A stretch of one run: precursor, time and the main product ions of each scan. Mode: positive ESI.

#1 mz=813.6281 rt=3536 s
peaks = [(184.0572, 100), (185.0527, 21), (186.0573, 5), (753.6382, 7), (754.7185, 5), (795.6938, 11)]

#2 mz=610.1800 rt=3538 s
peaks = [(147.0651, 7), (149.0444, 20), (221.0836, 40), (239.0941, 12), (266.9981, 23), (281.0502, 28), (285.0086, 33), (299.0607, 18), (326.9648, 5), (344.9756, 5), (355.0688, 100), (400.9833, 22), (415.0354, 10), (418.9936, 6)]

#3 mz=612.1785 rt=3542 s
peaks = [(149.0442, 23), (221.0834, 42), (223.0797, 16), (266.9977, 14), (281.0500, 20), (283.0468, 17), (285.0084, 21), (287.0056, 16), (299.0603, 14), (355.0684, 63), (356.0689, 41), (357.0659, 100), (402.9808, 20), (417.0331, 13)]

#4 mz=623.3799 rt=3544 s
peaks = [(399.1343, 4), (455.1964, 33), (511.2589, 100), (567.3206, 22)]

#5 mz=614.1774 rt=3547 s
peaks = [(149.0441, 17), (221.0834, 25), (223.0800, 27), (268.9946, 12), (283.0474, 19), (287.0055, 21), (355.0685, 20), (356.0685, 26), (357.0660, 100), (358.0661, 43), (359.0639, 62), (402.9810, 14), (404.9784, 16), (419.0303, 12)]

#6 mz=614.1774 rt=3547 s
peaks = [(223.0699, 6), (283.0448, 5), (355.0869, 19), (356.1208, 26), (357.1046, 100), (358.0973, 47), (359.0856, 69), (373.1409, 6), (374.2144, 5), (375.1241, 4), (557.5283, 3), (581.2843, 8), (597.1341, 8)]

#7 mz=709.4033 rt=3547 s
peaks = [(322.0684, 7), (323.0443, 6), (324.0319, 10), (352.4290, 15), (608.5414, 6), (653.7253, 12), (663.6594, 11), (664.5389, 100), (665.1396, 3), (690.9447, 8), (692.3074, 53)]

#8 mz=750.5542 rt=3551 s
peaks = [(184.0802, 21), (364.2874, 53), (390.3575, 59), (565.6072, 19), (607.4970, 22), (608.6059, 17), (609.6598, 100), (651.7790, 9), (662.9081, 15), (663.5464, 75), (664.4703, 11), (707.5347, 43), (715.2881, 13), (732.6252, 26)]

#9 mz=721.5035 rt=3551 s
peaks = [(184.0727, 100), (185.0765, 15), (186.0774, 5), (495.2567, 3), (551.3354, 6), (552.3217, 4), (579.5236, 3), (580.5418, 4), (581.5403, 21), (607.3890, 6), (656.3993, 4)]

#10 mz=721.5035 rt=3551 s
peaks = [(184.1234, 50), (185.0915, 9), (579.6643, 8), (580.5527, 54), (581.5266, 100), (663.4909, 50), (704.7641, 6), (705.6414, 7)]

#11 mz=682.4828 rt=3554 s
peaks = [(283.2124, 5), (383.2192, 8), (409.4799, 7), (411.3576, 8), (423.2500, 5), (437.4120, 5), (535.5579, 7), (540.0746, 6), (549.5355, 11), (622.8365, 5), (626.4739, 17), (647.6207, 10), (664.6636, 44), (665.5099, 100)]

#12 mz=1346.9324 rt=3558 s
peaks = [(418.3361, 8), (638.8699, 21), (639.6946, 15), (656.6900, 26), (657.8004, 31), (730.2669, 9), (762.7183, 13), (763.8349, 19), (981.0466, 21), (981.9056, 69), (1142.8575, 16), (1143.9353, 100), (1184.7205, 10), (1329.2174, 12)]

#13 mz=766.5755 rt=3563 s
peaks = [(102.1271, 37), (103.1303, 9), (184.0726, 25), (280.2981, 4), (361.2725, 6), (377.3038, 8), (378.2753, 16), (389.3035, 100)]

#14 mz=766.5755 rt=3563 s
peaks = [(184.0647, 4), (280.2739, 3), (364.3010, 4), (378.2514, 100), (389.3137, 37), (390.2747, 8), (404.3107, 5), (406.3443, 10), (625.6137, 6), (748.6176, 19)]

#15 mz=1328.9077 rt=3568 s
peaks = [(495.2931, 19), (496.2386, 25), (497.3644, 17), (551.4199, 17), (552.3676, 27), (553.3815, 12), (607.4562, 16), (608.5043, 26), (609.4295, 28), (610.4907, 8), (663.4655, 35), (664.5003, 100), (665.4745, 90), (666.4592, 34)]

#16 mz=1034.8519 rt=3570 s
peaks = [(370.4270, 92), (371.4362, 100), (372.4284, 31)]

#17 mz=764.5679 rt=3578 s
peaks = [(184.0810, 100), (185.1540, 36), (186.0289, 10), (525.5714, 8), (579.6436, 90), (584.7532, 14), (586.7435, 5), (602.7935, 7), (634.4374, 6), (663.6613, 16), (746.8270, 7)]

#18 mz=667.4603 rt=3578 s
peaks = [(441.2068, 8), (442.2097, 15), (443.2130, 6), (495.2376, 3), (496.2657, 9), (497.2700, 46), (498.2732, 100), (499.2762, 77), (553.3322, 17), (554.3360, 66), (555.3386, 82), (610.4010, 12), (611.4012, 37)]

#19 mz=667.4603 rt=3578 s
peaks = [(553.3439, 3), (554.3696, 9), (555.3875, 11), (609.6318, 7), (610.4814, 39), (611.4772, 100)]

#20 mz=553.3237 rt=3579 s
peaks = [(384.1420, 10), (385.1450, 10), (439.2011, 3), (440.2046, 27), (441.2078, 51), (496.2673, 25), (497.2699, 100)]

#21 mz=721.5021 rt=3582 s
peaks = [(184.0550, 100), (580.6136, 44), (703.8984, 20), (704.6237, 5)]

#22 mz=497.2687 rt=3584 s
peaks = [(327.0763, 5), (328.0798, 12), (329.0827, 8), (383.1391, 13), (384.1426, 50), (385.1452, 42), (439.2012, 10), (440.2047, 80), (441.2077, 100), (497.2699, 91)]

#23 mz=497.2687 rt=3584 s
peaks = [(384.3092, 4), (440.1950, 100), (441.1357, 22)]

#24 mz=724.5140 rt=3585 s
peaks = [(311.2738, 82), (311.8752, 4), (361.2798, 24), (364.3548, 100), (581.4063, 5), (609.3885, 4), (663.6494, 26), (664.5454, 33), (665.5318, 65), (667.5871, 11), (668.5988, 11), (681.5466, 7), (706.6348, 32), (707.6843, 7)]

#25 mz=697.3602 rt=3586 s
peaks = [(305.3490, 19), (323.2914, 100), (340.0344, 30), (678.1996, 3), (679.6517, 22), (680.4062, 81)]

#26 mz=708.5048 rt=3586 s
peaks = [(439.2009, 3), (495.2640, 52), (551.3269, 100), (607.3891, 72), (663.4513, 19)]

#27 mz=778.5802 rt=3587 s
peaks = [(387.2910, 29), (390.3058, 3), (392.2691, 100), (418.2788, 5), (637.5807, 5), (760.5851, 16)]

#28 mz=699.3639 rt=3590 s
peaks = [(323.3509, 69), (324.3769, 34), (325.3606, 39), (340.1900, 11), (341.0930, 9), (342.1285, 16), (454.3817, 4), (680.6805, 3), (681.7729, 22), (682.4211, 100)]

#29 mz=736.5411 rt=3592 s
peaks = [(184.0726, 100), (185.0761, 25), (186.0768, 11), (227.1995, 13), (228.2030, 10), (266.2832, 75), (294.3139, 21), (495.2636, 12), (551.3268, 16), (607.3875, 8)]

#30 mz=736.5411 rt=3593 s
peaks = [(184.0022, 64), (185.0480, 14), (227.1546, 31), (228.1684, 16), (266.2672, 36), (294.2899, 9), (551.5811, 9), (595.6641, 7), (607.4637, 6), (663.4424, 100), (675.7030, 8), (676.6608, 8), (718.7217, 11), (719.6640, 14)]

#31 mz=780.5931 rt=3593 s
peaks = [(364.2589, 6), (387.2961, 6), (388.3206, 11), (390.2984, 100), (391.3290, 37), (392.3073, 28), (393.3159, 31), (394.3182, 18), (418.3480, 7), (639.6161, 100), (761.7476, 3), (762.6373, 25)]

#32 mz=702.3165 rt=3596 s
peaks = [(123.0625, 4), (130.8861, 4), (190.7801, 4), (257.0420, 3), (313.2718, 19), (339.2880, 28), (540.9083, 4), (702.3192, 100)]

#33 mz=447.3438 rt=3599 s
peaks = [(99.1255, 18), (141.1421, 84), (149.0462, 5), (289.1280, 100), (307.1906, 38), (429.3888, 4)]

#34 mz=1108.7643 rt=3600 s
peaks = [(98.1285, 4), (109.9084, 3), (133.0857, 6), (227.1997, 100), (228.2028, 7), (241.0847, 4), (243.0588, 4), (255.2312, 47), (260.8334, 3), (264.2686, 6), (283.2630, 16), (340.0117, 4), (361.6970, 5), (656.3771, 4)]

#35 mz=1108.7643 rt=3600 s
peaks = [(227.2758, 4), (255.2897, 5), (586.6508, 4), (604.5754, 56), (622.5506, 8), (766.6484, 7), (784.8465, 4), (928.8602, 14), (946.7491, 15), (1090.8054, 100)]

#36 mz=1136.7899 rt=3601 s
peaks = [(630.6858, 16), (631.6931, 27), (632.7076, 25), (648.7820, 4), (649.6843, 5), (650.7200, 7), (793.8388, 3), (794.8528, 6), (812.7899, 4), (956.8508, 15), (973.8768, 4), (974.8527, 14), (1118.8794, 100)]

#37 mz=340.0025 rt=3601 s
peaks = [(91.0080, 4), (104.0159, 3), (105.0238, 4), (118.9909, 2), (121.0187, 4), (124.0219, 3), (130.9910, 54), (196.9827, 13), (216.9888, 2), (218.9847, 7), (230.0203, 5), (263.0106, 3), (276.0419, 51), (340.0038, 100)]

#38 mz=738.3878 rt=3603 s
peaks = [(227.2230, 28), (266.2984, 22), (294.3597, 21), (311.3674, 100), (368.4055, 35), (378.3004, 86), (482.3848, 52), (551.3283, 21), (663.4602, 24), (682.6274, 28), (695.5444, 100), (703.4479, 50), (720.7035, 88), (721.6744, 30)]

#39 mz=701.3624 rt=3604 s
peaks = [(306.2889, 9), (323.3261, 45), (324.3998, 33), (325.3358, 62), (326.2901, 10), (327.3766, 12), (342.0828, 15), (344.0878, 9), (641.6021, 26), (643.6453, 12), (645.5047, 12), (682.8810, 17), (683.8337, 100), (684.5421, 57)]

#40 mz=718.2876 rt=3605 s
peaks = [(184.0411, 61), (364.3503, 3), (378.3568, 10), (379.3086, 14), (380.2614, 5), (393.4013, 4), (405.4094, 4), (478.4667, 4), (577.5467, 100), (658.6609, 3), (662.5417, 5), (699.6631, 22), (700.6947, 24), (701.7499, 4)]

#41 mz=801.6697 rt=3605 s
peaks = [(184.0580, 100), (185.0388, 22), (186.0521, 9), (660.5131, 5), (758.6685, 12), (759.6693, 11), (783.6352, 24)]

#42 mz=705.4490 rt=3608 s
peaks = [(95.1191, 6), (103.8894, 5), (173.8156, 6), (173.8843, 6), (184.0727, 100), (199.9449, 6), (212.1840, 6), (232.7892, 5), (255.1195, 10), (302.1427, 6), (535.6794, 5), (621.7942, 6), (705.4568, 17)]

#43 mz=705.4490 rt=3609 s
peaks = [(184.0300, 26), (392.3235, 8), (393.3470, 9), (564.6222, 24), (579.3453, 6), (645.7794, 16), (647.7313, 12), (649.5773, 8), (659.7460, 9), (669.8644, 13), (686.6851, 33), (687.7377, 100), (688.7067, 10), (696.5908, 7)]

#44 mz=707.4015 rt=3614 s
peaks = [(184.0694, 13), (322.0363, 82), (333.3198, 21), (351.3412, 74), (651.6376, 5), (688.6454, 9), (690.2885, 100)]

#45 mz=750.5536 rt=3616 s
peaks = [(184.1566, 85), (185.1825, 11), (326.1674, 12), (354.3201, 10), (361.1649, 22), (364.3998, 52), (387.4258, 22), (390.3224, 73), (545.5598, 14), (607.5535, 21), (609.6729, 25), (663.5374, 100), (732.4380, 28), (733.9213, 17)]

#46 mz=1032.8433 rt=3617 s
peaks = [(93.1205, 5), (232.8992, 5), (281.2434, 12), (309.2773, 67), (337.3086, 32), (370.4024, 100), (388.1958, 5), (401.4499, 5), (455.4499, 6), (546.0906, 5), (701.2733, 5), (827.8379, 5), (861.2169, 5), (876.3163, 6)]

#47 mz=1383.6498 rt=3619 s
peaks = [(586.0907, 58), (612.5190, 54), (746.6783, 49), (798.9329, 100), (800.6349, 94), (802.6741, 83), (815.8458, 84), (847.3690, 63), (980.9330, 52), (1242.1525, 61), (1308.9321, 78), (1363.4900, 49), (1364.9189, 85), (1366.0084, 68)]

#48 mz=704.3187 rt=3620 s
peaks = [(184.0723, 28), (214.0841, 3), (406.3760, 3), (414.1677, 3), (448.2304, 5), (592.8858, 3), (613.6270, 3), (704.3204, 100)]

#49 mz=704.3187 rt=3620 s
peaks = [(184.0769, 62), (364.3687, 20), (365.3448, 11), (367.4493, 13), (392.3847, 76), (448.5058, 11), (563.6282, 31), (644.7807, 10), (645.6373, 9), (668.8030, 11), (672.8726, 10), (685.7236, 47), (686.6464, 100), (687.7451, 32)]

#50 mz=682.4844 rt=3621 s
peaks = [(95.0848, 4), (121.8844, 3), (135.1162, 4), (212.9674, 4), (283.2618, 32), (284.1229, 3), (297.2780, 52), (311.2929, 100), (312.2966, 29), (313.3011, 17), (325.3152, 4), (376.2591, 12), (598.5348, 5), (616.4989, 4)]

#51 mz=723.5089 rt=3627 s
peaks = [(184.0397, 24), (185.0621, 11), (371.0177, 29), (372.0182, 23), (372.9886, 35), (451.3853, 10), (576.5252, 13), (599.6180, 12), (663.5670, 21), (664.5204, 100), (667.4800, 79), (704.7081, 16), (705.6607, 48), (706.4031, 41)]

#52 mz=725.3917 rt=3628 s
peaks = [(363.2594, 31), (364.3886, 78), (365.3748, 19), (585.5682, 13), (628.6895, 26), (666.6767, 16), (667.6866, 16), (668.7670, 15), (669.6320, 37), (670.6968, 49), (683.6395, 15), (707.7256, 64), (708.7475, 100), (709.8322, 13)]

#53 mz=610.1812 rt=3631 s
peaks = [(149.0443, 7), (221.0836, 23), (239.0939, 7), (266.9977, 6), (281.0500, 15), (281.2460, 5), (282.2496, 4), (285.0086, 8), (299.0603, 8), (355.0687, 100), (400.9828, 9), (415.0351, 10), (489.0535, 4), (497.2702, 5)]

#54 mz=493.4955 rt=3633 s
peaks = [(241.2064, 4), (311.3294, 4), (353.4196, 4), (395.4736, 4), (409.3556, 5), (435.4492, 10), (437.4640, 5), (447.5074, 5), (448.3265, 18), (451.4664, 4), (457.4479, 12), (475.4729, 100), (476.5327, 9), (493.4921, 54)]

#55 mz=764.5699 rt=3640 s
peaks = [(102.1271, 100), (184.0726, 99), (185.0761, 22), (186.0766, 9), (294.3137, 5), (295.3171, 4)]

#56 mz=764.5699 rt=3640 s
peaks = [(184.0370, 63), (185.0463, 14), (185.9612, 5), (294.2893, 4), (295.3345, 5), (365.3090, 11), (577.4316, 4), (579.5125, 100), (623.5220, 8), (663.5835, 7), (721.5096, 10), (745.8479, 4), (746.7731, 12), (747.7139, 4)]

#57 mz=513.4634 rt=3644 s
peaks = [(145.0941, 6), (173.0674, 27), (201.1033, 100), (202.1806, 8), (217.1508, 3), (219.1606, 8), (243.1706, 10), (457.3646, 3), (478.5677, 4), (495.4830, 12), (496.5319, 11)]

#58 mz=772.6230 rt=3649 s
peaks = [(184.0662, 50), (631.6733, 100), (712.6561, 11), (713.6500, 6)]

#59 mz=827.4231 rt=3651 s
peaks = [(184.0673, 100), (185.0791, 32), (186.0953, 8), (307.3445, 15), (340.0172, 11), (642.7157, 17), (682.5213, 6), (686.7095, 11), (710.6012, 10), (767.6398, 11), (768.6912, 12), (784.8214, 7), (808.8063, 7), (809.8657, 33)]

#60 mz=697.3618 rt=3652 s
peaks = [(305.3695, 18), (323.3453, 100), (340.0184, 28), (678.8644, 7), (680.2105, 89)]

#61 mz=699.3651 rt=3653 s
peaks = [(323.2720, 72), (324.3593, 25), (325.3212, 36), (339.9966, 11), (341.9649, 17), (425.4027, 15), (426.3311, 18), (454.3424, 14), (475.2353, 17), (524.5281, 16), (643.5230, 12), (680.4916, 25), (681.6404, 89), (682.3401, 100)]

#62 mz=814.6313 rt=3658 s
peaks = [(184.0503, 100), (185.0094, 6), (629.5739, 41), (795.6975, 7), (796.7173, 11)]

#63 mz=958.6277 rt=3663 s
peaks = [(95.0846, 4), (184.0722, 16), (264.2678, 4), (283.2611, 4), (309.2774, 89), (311.2929, 100), (330.1453, 7), (336.1908, 4), (364.7903, 4), (404.1611, 3), (456.6520, 4), (656.4085, 4), (697.6171, 3), (878.0320, 5)]

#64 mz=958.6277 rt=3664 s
peaks = [(309.2563, 100), (311.2854, 51), (370.4235, 24), (547.5765, 12), (630.6181, 15), (675.5175, 14), (841.8506, 40), (855.7601, 12), (898.9870, 11), (923.0620, 13), (923.8191, 12), (940.1719, 25), (941.0747, 54), (941.8759, 32)]

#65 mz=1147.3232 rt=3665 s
peaks = [(335.3549, 19), (429.2087, 30), (539.6050, 28), (582.8162, 20), (596.7650, 100), (661.7386, 21), (710.6354, 22), (817.4731, 37), (826.6732, 25), (840.1154, 20), (999.8647, 27), (1088.3335, 19), (1109.9767, 25), (1130.7867, 84)]

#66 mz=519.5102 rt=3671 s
peaks = [(95.0849, 66), (97.1005, 45), (109.1006, 92), (111.1162, 43), (113.0590, 22), (123.1163, 93), (137.1319, 100), (151.1474, 47), (165.1266, 23), (165.1631, 35), (179.1788, 30), (183.1373, 50), (207.1735, 23), (501.4996, 37)]

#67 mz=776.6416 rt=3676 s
peaks = [(184.0689, 52), (185.0728, 12), (186.0391, 3), (652.6942, 100)]

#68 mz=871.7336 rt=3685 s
peaks = [(608.5115, 4), (685.7109, 7), (686.6285, 87), (687.5717, 4), (688.6078, 13), (689.6039, 7), (811.8007, 12), (812.6378, 100), (813.6765, 92), (835.8278, 7), (853.8531, 28), (871.7293, 23)]

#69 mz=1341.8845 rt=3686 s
peaks = [(634.7396, 18), (733.4810, 14), (748.7654, 48), (774.7667, 100), (775.9020, 31), (776.9012, 48), (874.8040, 53), (958.2283, 18), (959.1009, 23), (1120.8485, 39), (1197.8672, 13), (1245.8948, 17), (1324.1910, 58), (1326.7786, 21)]

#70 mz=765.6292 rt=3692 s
peaks = [(198.1357, 13), (311.3304, 8), (316.2839, 12), (368.3562, 100), (369.3394, 43), (394.3611, 10), (395.4215, 6), (450.4074, 10), (481.3821, 80), (482.3763, 45), (568.4639, 26), (569.4836, 25), (690.6364, 57), (691.6207, 59)]

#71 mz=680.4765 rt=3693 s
peaks = [(127.9411, 7), (175.0164, 7), (310.3097, 29), (311.2923, 100), (354.3346, 62), (511.2399, 16), (512.2425, 34), (550.3109, 13), (567.3036, 12), (568.3062, 65), (606.3698, 9), (619.6108, 17), (624.3627, 14), (637.6401, 23)]

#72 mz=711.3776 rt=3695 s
peaks = [(319.3311, 23), (337.3170, 100), (339.9498, 29), (587.6672, 3), (655.6198, 4), (691.9934, 4), (692.9886, 10), (694.1924, 80)]

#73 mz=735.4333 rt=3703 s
peaks = [(184.0401, 40), (185.0317, 4), (321.9853, 24), (361.3239, 32), (379.3280, 100), (594.5723, 5), (716.6039, 6), (717.7782, 19), (718.4271, 37)]

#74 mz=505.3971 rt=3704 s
peaks = [(109.1036, 6), (125.1503, 6), (137.1584, 6), (151.1304, 12), (165.1835, 6), (179.1579, 5), (193.2391, 14), (431.4256, 5), (435.4980, 4), (447.5207, 6), (449.4889, 6), (486.6588, 9), (487.5381, 100), (488.5374, 5)]

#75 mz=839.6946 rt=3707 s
peaks = [(184.0488, 100), (469.5191, 58), (654.5380, 10), (656.6549, 5), (779.5145, 11), (780.5744, 32), (821.6921, 30)]

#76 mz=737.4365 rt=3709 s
peaks = [(322.1227, 18), (323.0170, 14), (324.0718, 20), (362.3953, 11), (379.3659, 100), (380.4034, 44), (381.4625, 70), (591.7465, 8), (613.5168, 11), (679.8629, 7), (717.7620, 5), (718.7219, 7), (719.8138, 34), (720.4612, 87)]

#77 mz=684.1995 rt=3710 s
peaks = [(149.0443, 26), (207.0317, 10), (221.0835, 42), (225.0421, 25), (239.0940, 13), (266.9979, 10), (281.0500, 18), (285.0085, 15), (299.0607, 12), (341.0164, 100), (355.0687, 62), (359.0271, 66), (400.9830, 13), (429.0867, 38)]

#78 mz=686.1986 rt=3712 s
peaks = [(149.0442, 44), (221.0834, 62), (223.0792, 25), (225.0422, 36), (341.0161, 91), (342.0167, 49), (343.0140, 100), (355.0687, 55), (356.0688, 31), (357.0662, 61), (359.0269, 55), (360.0273, 36), (361.0247, 63), (431.0851, 47)]

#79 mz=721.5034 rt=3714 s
peaks = [(184.0452, 100), (185.0537, 8), (365.3790, 61), (366.3478, 38), (580.5635, 11), (591.6124, 10), (592.4880, 9), (665.5030, 10), (675.8206, 9), (676.8351, 7), (686.7294, 7), (702.7454, 13), (703.7685, 37), (704.6937, 34)]

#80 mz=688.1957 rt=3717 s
peaks = [(149.0442, 37), (221.0837, 39), (223.0795, 31), (283.2621, 30), (341.0166, 30), (342.0164, 30), (343.0138, 100), (344.0140, 40), (345.0117, 38), (357.0662, 65), (361.0245, 68), (362.0246, 27), (431.0852, 33), (433.0827, 29)]

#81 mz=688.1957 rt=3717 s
peaks = [(255.2329, 19), (283.3486, 28), (311.3174, 22), (343.0414, 11), (357.1018, 21), (358.0824, 10), (359.0216, 9), (429.0878, 14), (430.1510, 25), (431.1205, 100), (432.1234, 47), (433.0966, 81), (670.8080, 13), (671.6088, 34)]

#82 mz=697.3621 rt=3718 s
peaks = [(305.1992, 17), (311.2890, 9), (312.3435, 3), (323.3017, 77), (340.1330, 33), (566.5539, 9), (578.5252, 4), (639.6882, 4), (640.7999, 6), (641.5059, 29), (678.8415, 27), (680.0511, 100)]

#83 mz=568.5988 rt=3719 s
peaks = [(267.3086, 14), (268.2881, 16), (300.3690, 100), (301.3448, 7), (549.6528, 7), (550.6562, 11), (551.5597, 3)]

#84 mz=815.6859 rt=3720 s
peaks = [(184.0402, 100), (185.0606, 21), (186.0677, 8), (630.5638, 16), (797.7003, 30)]

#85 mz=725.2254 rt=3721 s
peaks = [(351.3412, 25), (364.1861, 60), (365.2969, 21), (425.3868, 24), (451.2644, 21), (452.4001, 20), (577.5436, 28), (578.5818, 34), (668.6097, 26), (669.5194, 79), (689.7673, 14), (706.7535, 47), (707.7150, 100), (708.4377, 33)]

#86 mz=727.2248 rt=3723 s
peaks = [(364.2239, 15), (388.1898, 20), (419.2652, 29), (475.2682, 57), (586.6906, 14), (614.6163, 14), (615.6501, 16), (667.6079, 17), (669.6719, 20), (670.6184, 23), (671.5699, 17), (684.6065, 15), (708.6867, 34), (709.6148, 100)]

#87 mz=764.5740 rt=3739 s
peaks = [(184.0185, 25), (185.0266, 5), (255.2427, 3), (283.1892, 3), (465.3210, 15), (467.3339, 71), (491.3551, 100), (493.3331, 14), (575.5021, 47), (579.5239, 38), (729.6230, 12), (746.6638, 7), (747.6476, 21)]

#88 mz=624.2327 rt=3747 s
peaks = [(147.0650, 10), (149.0442, 27), (207.0315, 19), (209.0108, 3), (221.0834, 100), (225.0420, 43), (239.0940, 29), (281.0499, 27), (295.1018, 54), (299.0605, 17), (313.1118, 5), (355.0687, 8), (369.1202, 22)]

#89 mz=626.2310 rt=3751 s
peaks = [(149.0443, 35), (207.0317, 17), (221.0835, 100), (222.0842, 29), (223.0801, 39), (225.0421, 36), (227.0388, 17), (239.0941, 25), (281.0502, 19), (283.0474, 16), (295.1018, 38), (296.1022, 17), (297.0994, 34), (371.1188, 18)]

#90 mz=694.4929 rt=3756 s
peaks = [(307.2459, 15), (309.2850, 28), (311.2891, 32), (323.3947, 12), (356.4272, 26), (620.7852, 17), (634.7268, 28), (636.6552, 18), (638.5963, 17), (639.5832, 12), (659.7455, 31), (675.8080, 24), (676.7652, 100), (677.6620, 93)]

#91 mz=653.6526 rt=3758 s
peaks = [(312.2687, 3), (341.3017, 6), (369.2605, 4), (541.4639, 6), (561.6108, 7), (566.5995, 5), (579.5458, 5), (595.6562, 7), (597.4802, 100), (617.6235, 5), (618.6137, 4), (625.7632, 5), (635.6492, 59), (636.6507, 16)]

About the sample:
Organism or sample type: Homo sapiens
Instrument: LTQ Orbitrap Velos
Method: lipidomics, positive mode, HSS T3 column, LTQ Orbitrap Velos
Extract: MPLEx chloroform phase (lipids)
Material: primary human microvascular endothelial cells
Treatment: icMERS-CoV infection
Time: 36 h
Study: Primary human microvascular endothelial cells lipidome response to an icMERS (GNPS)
